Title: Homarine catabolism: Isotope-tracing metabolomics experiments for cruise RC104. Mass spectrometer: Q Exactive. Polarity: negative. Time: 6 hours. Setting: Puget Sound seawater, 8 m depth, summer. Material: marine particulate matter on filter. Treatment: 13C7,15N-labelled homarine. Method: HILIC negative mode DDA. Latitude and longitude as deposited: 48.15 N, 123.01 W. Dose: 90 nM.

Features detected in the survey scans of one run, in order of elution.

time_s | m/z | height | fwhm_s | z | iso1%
540 | 310.6742 | 1.7e4 | 5 | - | -
541 | 277.7578 | 8.1e4 | 46 | - | -
541 | 167.8507 | 4.7e4 | 37 | - | -
541 | 279.7558 | 4.5e4 | 11 | - | -
541 | 275.7598 | 4.0e4 | 10 | - | -
541 | 120.9082 | 3.7e4 | 47 | - | -
543 | 157.0149 | 8.9e4 | 182 | - | -
543 | 61.0169 | 8.8e4 | 9 | - | -
543 | 212.2374 | 1.9e4 | 18 | - | -
543 | 227.2011 | 1.3e4 | 27 | - | -
544 | 208.6119 | 1.7e4 | 15 | - | -
544 | 290.0067 | 1.3e4 | 8 | - | -
546 | 297.6868 | 3.0e4 | 39 | - | -
546 | 185.0825 | 2.2e4 | 7 | - | -
546 | 151.0503 | 1.6e4 | 8 | - | -
547 | 118.0399 | 1.0e5 | 9 | - | -
547 | 146.0714 | 5.6e4 | 10 | - | -
547 | 121.0396 | 4.6e4 | 31 | - | -
547 | 173.0824 | 4.1e4 | 9 | - | -
547 | 119.0239 | 3.1e4 | 6 | - | -
547 | 187.0618 | 2.8e4 | 10 | - | -
547 | 164.0820 | 2.4e4 | 11 | - | -
547 | 162.9003 | 2.3e4 | 13 | - | -
547 | 139.0502 | 1.6e4 | 21 | - | -
548 | 218.8956 | 9.8e4 | 39 | - | -
548 | 393.6644 | 6.6e4 | 25 | - | -
548 | 387.6707 | 5.3e4 | 25 | - | -
548 | 233.9318 | 4.3e4 | 18 | - | -
548 | 379.6006 | 4.0e4 | 39 | - | -
548 | 235.9299 | 3.8e4 | 14 | - | -
548 | 417.2282 | 3.1e4 | 31 | - | -
548 | 202.0729 | 2.9e4 | 10 | - | -
548 | 286.7310 | 2.6e4 | 21 | - | -
548 | 258.8135 | 2.3e4 | 21 | - | -
548 | 226.8792 | 2.1e4 | 24 | - | -
548 | 89.0132 | 1.9e4 | 10 | - | -
548 | 469.6433 | 1.5e4 | 7 | - | -
549 | 160.8421 | 1.1e5 | 30 | - | -
549 | 162.8400 | 6.4e4 | 16 | - | -
549 | 470.8619 | 4.8e4 | 11 | - | -
549 | 260.7405 | 4.4e4 | 17 | - | -
549 | 459.8647 | 4.2e4 | 16 | - | -
549 | 180.8413 | 3.9e4 | 20 | - | -
549 | 154.8840 | 2.8e4 | 43 | - | -
549 | 468.8640 | 2.7e4 | 11 | - | -
549 | 129.0910 | 1.7e4 | 7 | - | -
550 | 163.0616 | 1.1e5 | 12 | - | -
550 | 133.0509 | 1.1e5 | 9 | - | -
550 | 157.0511 | 1.0e5 | 10 | - | -
550 | 186.0778 | 1.0e5 | 9 | - | -
550 | 111.0552 | 9.6e4 | 9 | - | -
550 | 95.0238 | 9.6e4 | 7 | - | -
550 | 122.0348 | 9.5e4 | 14 | - | -
550 | 147.0665 | 8.4e4 | 9 | - | -
550 | 205.9003 | 8.4e4 | 12 | - | -
550 | 159.0667 | 8.3e4 | 10 | - | -
550 | 138.0663 | 7.6e4 | 7 | - | -
550 | 107.0238 | 7.5e4 | 14 | - | -
550 | 175.0618 | 7.3e4 | 9 | - | -
550 | 96.0554 | 6.7e4 | 10 | - | -
550 | 198.0779 | 6.2e4 | 11 | - | -
550 | 162.0664 | 6.2e4 | 15 | - | -
550 | 97.0395 | 5.9e4 | 8 | - | -
550 | 172.0620 | 5.8e4 | 8 | - | -
550 | 189.0774 | 5.3e4 | 11 | - | -
550 | 207.8984 | 5.3e4 | 13 | - | -
550 | 371.6088 | 5.2e4 | 25 | - | -
550 | 116.0242 | 5.1e4 | 8 | - | -
550 | 144.0557 | 4.8e4 | 11 | - | -
550 | 134.0713 | 4.4e4 | 9 | - | -
550 | 135.0553 | 3.9e4 | 11 | - | -
550 | 190.0727 | 3.6e4 | 10 | - | -
550 | 108.0555 | 3.6e4 | 10 | - | -
550 | 133.0590 | 3.6e4 | 10 | - | -
550 | 161.0460 | 3.4e4 | 10 | - | -
550 | 165.0773 | 2.6e4 | 34 | - | -
550 | 150.0299 | 2.5e4 | 7 | - | -
550 | 161.0823 | 2.3e4 | 10 | - | -
550 | 138.0298 | 2.3e4 | 10 | - | -
550 | 198.8244 | 2.2e4 | 46 | - | -
550 | 133.0396 | 2.2e4 | 15 | - | -
550 | 61.0120 | 2.2e4 | 13 | - | -
550 | 228.0884 | 2.0e4 | 10 | - | -
550 | 120.0192 | 1.7e4 | 17 | - | -
550 | 151.0252 | 1.6e4 | 27 | - | -
552 | 299.6851 | 8.4e4 | 44 | - | -
552 | 457.8669 | 6.7e4 | 12 | - | -
552 | 61.0361 | 5.4e4 | 27 | - | -
552 | 455.8689 | 5.3e4 | 12 | - | -
552 | 266.7344 | 5.2e4 | 14 | - | -
552 | 158.8441 | 5.1e4 | 24 | - | -
552 | 211.2802 | 4.7e4 | 14 | - | -
552 | 202.8202 | 3.3e4 | 20 | - | -
552 | 354.8773 | 3.3e4 | 29 | - | -
552 | 472.8598 | 3.2e4 | 10 | - | -
552 | 118.9102 | 3.0e4 | 50 | - | -
552 | 61.9980 | 2.9e4 | 33 | - | -
552 | 345.8778 | 2.7e4 | 10 | - | -
552 | 330.8848 | 2.7e4 | 14 | - | -
552 | 80.9021 | 2.5e4 | 45 | - | -
552 | 80.7282 | 2.0e4 | 24 | - | -
552 | 343.8802 | 1.9e4 | 18 | - | -
552 | 80.9283 | 1.9e4 | 11 | - | -
552 | 94.9630 | 1.6e4 | 25 | - | -
553 | 358.8734 | 9.5e4 | 52 | - | -
553 | 65.9973 | 4.8e4 | 11 | - | -
553 | 178.8433 | 3.9e4 | 25 | - | -
553 | 453.8709 | 1.7e4 | 8 | - | -
554 | 65.0133 | 8.7e4 | 9 | - | -
554 | 68.0129 | 8.4e4 | 16 | - | -
554 | 125.0345 | 4.8e4 | 13 | - | -
554 | 114.0185 | 3.6e4 | 35 | - | -
554 | 80.9108 | 3.2e4 | 26 | - | -
554 | 247.8057 | 3.0e4 | 12 | - | -
554 | 304.7290 | 2.5e4 | 27 | - | -
554 | 152.0455 | 2.5e4 | 24 | - | -
554 | 231.9338 | 2.4e4 | 13 | - | -
554 | 280.7140 | 2.4e4 | 29 | - | -
554 | 78.9305 | 2.0e4 | 29 | - | -
554 | 69.0082 | 1.9e4 | 20 | - | -
554 | 104.0242 | 1.7e4 | 11 | - | -
555 | 116.0705 | 7.8e4 | 16 | - | -
555 | 208.1100 | 7.6e4 | 28 | 2 | 24
555 | 171.8470 | 1.8e4 | 20 | - | -
556 | 169.8487 | 5.9e4 | 48 | - | -
556 | 200.8223 | 4.7e4 | 32 | - | -
556 | 203.9023 | 4.1e4 | 18 | - | -
556 | 290.6952 | 2.5e4 | 36 | - | -
558 | 245.8078 | 4.9e4 | 31 | - | -
558 | 243.8098 | 3.5e4 | 24 | - | -
558 | 360.8712 | 3.1e4 | 40 | - | -
558 | 284.7330 | 2.8e4 | 22 | - | -
558 | 123.0188 | 2.6e4 | 31 | - | -
558 | 278.7159 | 2.3e4 | 21 | - | -
558 | 310.6743 | 2.2e4 | 15 | - | -
558 | 61.0050 | 2.1e4 | 28 | - | -
559 | 356.8753 | 8.3e4 | 44 | - | -
559 | 84.0078 | 7.5e4 | 307 | - | -
559 | 121.0284 | 4.5e4 | 9 | - | -
559 | 61.0358 | 3.5e4 | 33 | - | -
559 | 136.9084 | 3.4e4 | 41 | - | -
559 | 93.0165 | 2.5e4 | 48 | - | -
559 | 101.0344 | 2.5e4 | 84 | - | -
560 | 293.1760 | 2.6e4 | 11 | - | -
560 | 61.0036 | 2.5e4 | 43 | - | -
560 | 138.0220 | 2.3e4 | 15 | - | -
560 | 96.9343 | 1.2e4 | 15 | - | -
561 | 150.0663 | 1.1e5 | 21 | - | -
561 | 110.0348 | 9.1e4 | 24 | - | -
561 | 124.0505 | 8.2e4 | 9 | - | -
561 | 198.0780 | 4.4e4 | 10 | - | -
561 | 149.0459 | 3.5e4 | 32 | - | -
561 | 190.0727 | 2.9e4 | 8 | - | -
561 | 172.0620 | 2.7e4 | 22 | - | -
561 | 160.0507 | 2.7e4 | 20 | - | -
561 | 185.0825 | 2.6e4 | 12 | - | -
561 | 108.0385 | 2.4e4 | 21 | - | -
561 | 293.6915 | 2.3e4 | 9 | - | -
561 | 202.0729 | 2.3e4 | 40 | - | -
561 | 184.0622 | 2.2e4 | 9 | - | -
561 | 209.9485 | 2.1e4 | 10 | - | -
561 | 467.6458 | 2.1e4 | 18 | - | -
561 | 216.0886 | 2.0e4 | 48 | - | -
561 | 129.0545 | 1.4e4 | 14 | - | -
563 | 226.7605 | 1.0e5 | 52 | - | -
563 | 300.6849 | 6.3e4 | 51 | - | -
563 | 211.2806 | 4.9e4 | 15 | - | -
563 | 138.9063 | 3.5e4 | 46 | - | -
563 | 61.0020 | 2.5e4 | 40 | - | -
563 | 116.9584 | 1.9e4 | 16 | - | -
563 | 96.9836 | 1.9e4 | 38 | - | -
563 | 222.8171 | 1.7e4 | 29 | - | -
563 | 81.1035 | 1.5e4 | 14 | - | -
564 | 61.0169 | 1.0e5 | 14 | - | -
564 | 132.0192 | 1.3e4 | 14 | - | -
565 | 90.0085 | 4.5e4 | 18 | - | -
565 | 240.8151 | 2.8e4 | 21 | - | -
565 | 127.0502 | 2.7e4 | 18 | - | -
565 | 173.0461 | 2.4e4 | 29 | - | -
565 | 119.0603 | 2.4e4 | 48 | - | -
565 | 119.0239 | 2.2e4 | 71 | - | -
565 | 191.0934 | 2.0e4 | 14 | - | -
565 | 176.9011 | 1.4e4 | 14 | - | -
565 | 156.0558 | 1.4e4 | 9 | - | -
565 | 162.0777 | 1.3e4 | 11 | - | -
566 | 151.0602 | 6.6e4 | 19 | - | -
566 | 226.0541 | 5.3e4 | 468 | - | -
566 | 307.6776 | 4.0e4 | 40 | - | -
566 | 230.9872 | 2.2e4 | 12 | - | -
566 | 212.0259 | 2.0e4 | 60 | - | -
566 | 160.8484 | 1.7e4 | 13 | - | -
566 | 473.2824 | 1.7e4 | 8 | - | -
566 | 164.8983 | 1.6e4 | 51 | - | -
566 | 172.9760 | 1.4e4 | 20 | - | -
568 | 138.0663 | 4.2e4 | 9 | - | -
568 | 153.0660 | 3.5e4 | 13 | - | -
568 | 232.9850 | 2.2e4 | 13 | - | -
568 | 199.1698 | 1.8e4 | 19 | - | -
569 | 133.0508 | 5.1e4 | 5 | - | -
569 | 180.9574 | 2.8e4 | 21 | - | -
569 | 156.9969 | 1.4e4 | 15 | - | -
569 | 112.0392 | 1.3e4 | 16 | - | -
570 | 216.8976 | 5.0e4 | 60 | - | -
570 | 121.0283 | 3.6e4 | 20 | - | -
570 | 212.1326 | 3.4e4 | 12 | - | -
570 | 133.0397 | 2.0e4 | 15 | - | -
570 | 228.0696 | 2.0e4 | 35 | - | -
570 | 134.9809 | 1.3e4 | 28 | - | -
572 | 75.9933 | 4.8e4 | 63 | - | -
572 | 110.0235 | 2.0e4 | 10 | - | -
572 | 174.0665 | 1.6e4 | 14 | - | -
573 | 61.0169 | 5.2e4 | 6 | - | -
573 | 90.9323 | 1.8e4 | 38 | - | -
574 | 308.6761 | 7.2e4 | 50 | - | -
574 | 61.0034 | 4.5e4 | 6 | - | -
574 | 220.8936 | 4.0e4 | 71 | - | -
574 | 61.0057 | 2.8e4 | 11 | - | -
574 | 80.9288 | 1.9e4 | 25 | - | -
574 | 210.8772 | 1.6e4 | 14 | - | -
575 | 91.0208 | 5.8e4 | 116 | - | -
575 | 96.9105 | 5.0e4 | 5 | - | -
575 | 94.9126 | 2.9e4 | 52 | - | -
575 | 138.0298 | 2.6e4 | 23 | - | -
575 | 310.6743 | 2.4e4 | 8 | - | -
575 | 216.7999 | 2.1e4 | 40 | - | -
575 | 109.0759 | 1.7e4 | 19 | - | -
575 | 133.9840 | 1.6e4 | 25 | - | -
575 | 162.9003 | 1.4e4 | 12 | - | -
576 | 212.0175 | 3.7e4 | 51 | - | -
576 | 61.0362 | 3.7e4 | 13 | - | -
576 | 215.9932 | 2.4e4 | 18 | - | -
576 | 152.8860 | 2.2e4 | 49 | - | -
578 | 198.7985 | 1.7e4 | 16 | - | -
578 | 278.7160 | 1.5e4 | 7 | - | -
578 | 160.9485 | 1.3e4 | 19 | - | -
579 | 61.0171 | 8.5e4 | 4 | - | -
579 | 165.8936 | 6.0e4 | 35 | - | -
579 | 148.9609 | 4.5e4 | 18 | - | -
579 | 129.9586 | 1.7e4 | 22 | - | -
579 | 166.9567 | 1.5e4 | 30 | - | -
579 | 194.8994 | 1.4e4 | 19 | - | -
580 | 331.6551 | 5.6e4 | 9 | - | -
580 | 106.9425 | 4.5e4 | 19 | - | -
580 | 212.1312 | 3.6e4 | 26 | - | -
580 | 165.0185 | 3.3e4 | 25 | - | -
580 | 116.9584 | 1.7e4 | 20 | - | -
580 | 225.0889 | 1.4e4 | 14 | - | -
580 | 247.8057 | 1.3e4 | 11 | - | -
581 | 76.9901 | 6.0e4 | 62 | - | -
581 | 66.0085 | 4.6e4 | 45 | - | -
581 | 329.6573 | 4.3e4 | 9 | - | -
581 | 146.0966 | 2.3e4 | 33 | - | -
581 | 80.9291 | 1.6e4 | 11 | - | -
581 | 134.9597 | 1.4e4 | 8 | - | -
583 | 285.7077 | 5.6e4 | 8 | - | -
583 | 345.7189 | 5.0e4 | 6 | - | -
583 | 347.7167 | 3.2e4 | 9 | - | -
583 | 333.6529 | 2.2e4 | 6 | - | -
583 | 171.1383 | 2.0e4 | 21 | - | -
583 | 212.8746 | 1.4e4 | 14 | - | -
583 | 144.9205 | 1.3e4 | 9 | - | -
584 | 95.9789 | 8.7e4 | 38 | - | -
584 | 287.7053 | 6.3e4 | 8 | - | -
584 | 132.9833 | 5.2e4 | 30 | - | -
584 | 148.1122 | 4.4e4 | 29 | - | -
584 | 125.8990 | 2.2e4 | 22 | - | -
584 | 343.7212 | 2.1e4 | 5 | - | -
584 | 283.7099 | 2.1e4 | 9 | - | -
585 | 243.7551 | 8.0e4 | 11 | - | -
585 | 163.8956 | 6.9e4 | 34 | - | -
585 | 301.7692 | 3.1e4 | 9 | - | -
585 | 233.8080 | 2.2e4 | 10 | - | -
585 | 139.0503 | 1.8e4 | 10 | - | -
585 | 231.8101 | 1.7e4 | 6 | - | -
585 | 92.0323 | 1.4e4 | 15 | - | -
585 | 61.0072 | 1.4e4 | 9 | - | -
585 | 132.0193 | 1.3e4 | 15 | - | -
586 | 239.7601 | 7.4e4 | 11 | - | -
586 | 254.7339 | 5.9e4 | 11 | - | -
586 | 259.7314 | 5.0e4 | 15 | - | -
586 | 245.7523 | 3.7e4 | 9 | - | -
586 | 261.7290 | 2.4e4 | 13 | - | -
586 | 299.7720 | 1.8e4 | 10 | - | -
586 | 94.0286 | 1.5e4 | 25 | - | -
586 | 211.9121 | 1.4e4 | 9 | - | -
588 | 61.0166 | 6.1e4 | 8 | - | -
588 | 86.0235 | 5.9e4 | 28 | - | -
588 | 157.0511 | 5.9e4 | 18 | - | -
588 | 258.7330 | 5.2e4 | 14 | - | -
588 | 177.0774 | 3.9e4 | 49 | - | -
588 | 136.8619 | 3.4e4 | 9 | - | -
588 | 187.0619 | 2.7e4 | 22 | - | -
588 | 76.9868 | 2.7e4 | 10 | - | -
588 | 257.8192 | 2.5e4 | 8 | - | -
588 | 89.0132 | 2.2e4 | 39 | - | -
588 | 140.0455 | 2.2e4 | 56 | - | -
588 | 110.0429 | 2.1e4 | 10 | - | -
588 | 150.9495 | 1.9e4 | 14 | - | -
588 | 94.9630 | 1.8e4 | 48 | - | -
589 | 141.0003 | 7.2e4 | 10 | - | -
589 | 257.7335 | 6.2e4 | 14 | - | -
589 | 260.7304 | 4.9e4 | 16 | - | -
589 | 123.9009 | 2.8e4 | 19 | - | -
589 | 156.8726 | 2.3e4 | 8 | - | -
589 | 255.8222 | 1.7e4 | 9 | - | -
590 | 158.0074 | 5.6e4 | 520 | - | -
590 | 61.0363 | 3.1e4 | 14 | - | -
590 | 262.7281 | 3.1e4 | 13 | - | -
590 | 256.7350 | 2.7e4 | 14 | - | -
590 | 255.7356 | 2.5e4 | 15 | - | -
592 | 228.8772 | 5.6e4 | 7 | - | -
592 | 180.8119 | 5.2e4 | 9 | - | -
592 | 210.7832 | 2.9e4 | 14 | - | -
592 | 189.8573 | 2.7e4 | 11 | - | -
592 | 182.8099 | 2.2e4 | 12 | - | -
592 | 179.8411 | 2.0e4 | 6 | - | -
592 | 170.8523 | 1.9e4 | 14 | - | -
592 | 166.9271 | 1.7e4 | 14 | - | -
593 | 201.8016 | 7.7e4 | 23 | - | -
593 | 226.8794 | 4.0e4 | 11 | - | -
593 | 212.0177 | 3.7e4 | 42 | - | -
593 | 212.7847 | 2.9e4 | 9 | - | -
593 | 187.8604 | 2.7e4 | 16 | - | -
593 | 314.9237 | 1.4e4 | 20 | - | -
594 | 193.8150 | 4.6e4 | 21 | - | -
594 | 216.7804 | 3.9e4 | 19 | - | -
594 | 96.9589 | 2.0e4 | 52 | - | -
594 | 298.6867 | 1.3e4 | 11 | - | -
595 | 180.8125 | 5.4e4 | 18 | - | -
595 | 253.0928 | 5.3e4 | 21 | - | -
595 | 213.7836 | 5.1e4 | 16 | - | -
595 | 154.8746 | 2.7e4 | 22 | - | -
595 | 141.0659 | 1.5e4 | 18 | - | -
595 | 172.8502 | 1.4e4 | 11 | - | -
595 | 211.0622 | 1.4e4 | 21 | - | -
597 | 201.8579 | 8.2e4 | 15 | 1 | 15
597 | 214.7828 | 4.9e4 | 17 | - | -
597 | 211.2804 | 3.9e4 | 15 | - | -
597 | 212.1323 | 3.4e4 | 33 | - | -
597 | 215.7808 | 3.0e4 | 16 | - | -
597 | 97.9719 | 2.6e4 | 10 | - | -
597 | 171.1383 | 1.8e4 | 13 | - | -
597 | 218.7780 | 1.2e4 | 16 | - | -
598 | 199.8600 | 6.5e4 | 16 | - | -
598 | 121.0284 | 4.0e4 | 13 | - | -
598 | 212.7852 | 3.1e4 | 7 | - | -
598 | 116.8918 | 3.0e4 | 25 | - | -
598 | 177.8440 | 2.1e4 | 17 | - | -
598 | 135.0553 | 1.4e4 | 13 | - | -
599 | 166.8323 | 4.8e4 | 41 | - | -
599 | 171.8310 | 3.2e4 | 8 | - | -
599 | 252.7395 | 2.5e4 | 10 | - | -
599 | 225.0889 | 1.6e4 | 11 | - | -
599 | 110.0429 | 1.5e4 | 15 | - | -
600 | 186.9240 | 4.7e4 | 17 | - | -
600 | 184.8934 | 1.9e4 | 16 | - | -
600 | 235.9300 | 1.4e4 | 11 | - | -
601 | 220.7861 | 3.1e4 | 16 | - | -
601 | 206.7915 | 3.0e4 | 12 | - | -
601 | 211.7859 | 3.0e4 | 20 | - | -
601 | 333.0192 | 2.7e4 | 13 | - | -
601 | 190.8162 | 2.6e4 | 15 | - | -
601 | 216.7908 | 2.3e4 | 19 | - | -
602 | 131.0352 | 7.7e4 | 8 | - | -
602 | 205.9003 | 5.5e4 | 20 | - | -
602 | 218.7885 | 4.7e4 | 17 | - | -
602 | 180.0659 | 4.0e4 | 21 | - | -
602 | 203.8551 | 3.5e4 | 18 | - | -
602 | 203.9023 | 3.3e4 | 15 | - | -
602 | 335.0173 | 3.2e4 | 12 | - | -
602 | 161.9019 | 2.8e4 | 23 | - | -
602 | 61.0018 | 2.4e4 | 7 | - | -
602 | 96.0078 | 2.2e4 | 47 | - | -
602 | 170.9129 | 1.9e4 | 7 | - | -
602 | 123.0189 | 1.5e4 | 12 | - | -
602 | 177.8366 | 1.3e4 | 17 | - | -
602 | 183.0670 | 1.3e4 | 12 | - | -
602 | 167.0568 | 1.3e4 | 7 | - | -
604 | 158.8458 | 8.9e4 | 29 | - | -
604 | 164.8383 | 7.5e4 | 10 | - | -
604 | 116.8924 | 6.7e4 | 18 | - | -
604 | 208.7891 | 3.1e4 | 17 | - | -
604 | 260.9803 | 2.6e4 | 11 | - | -
604 | 312.9258 | 2.1e4 | 21 | - | -
604 | 358.8560 | 1.9e4 | 12 | - | -
604 | 188.8792 | 1.9e4 | 10 | - | -
604 | 176.8252 | 1.7e4 | 14 | - | -
604 | 138.0298 | 1.5e4 | 10 | - | -
604 | 146.0351 | 1.4e4 | 33 | - | -
605 | 178.8331 | 3.6e4 | 21 | - | -
605 | 61.9981 | 3.2e4 | 28 | - | -
605 | 138.8591 | 2.2e4 | 60 | - | -
605 | 210.7863 | 1.8e4 | 10 | - | -
605 | 198.8079 | 1.6e4 | 36 | - | -
606 | 114.8944 | 8.8e4 | 18 | - | -
606 | 131.0352 | 7.0e4 | 5 | - | -
606 | 130.0400 | 6.5e4 | 16 | - | -
606 | 157.0511 | 5.1e4 | 12 | - | -
606 | 108.0191 | 4.1e4 | 8 | - | -
606 | 187.0970 | 3.1e4 | 12 | - | -
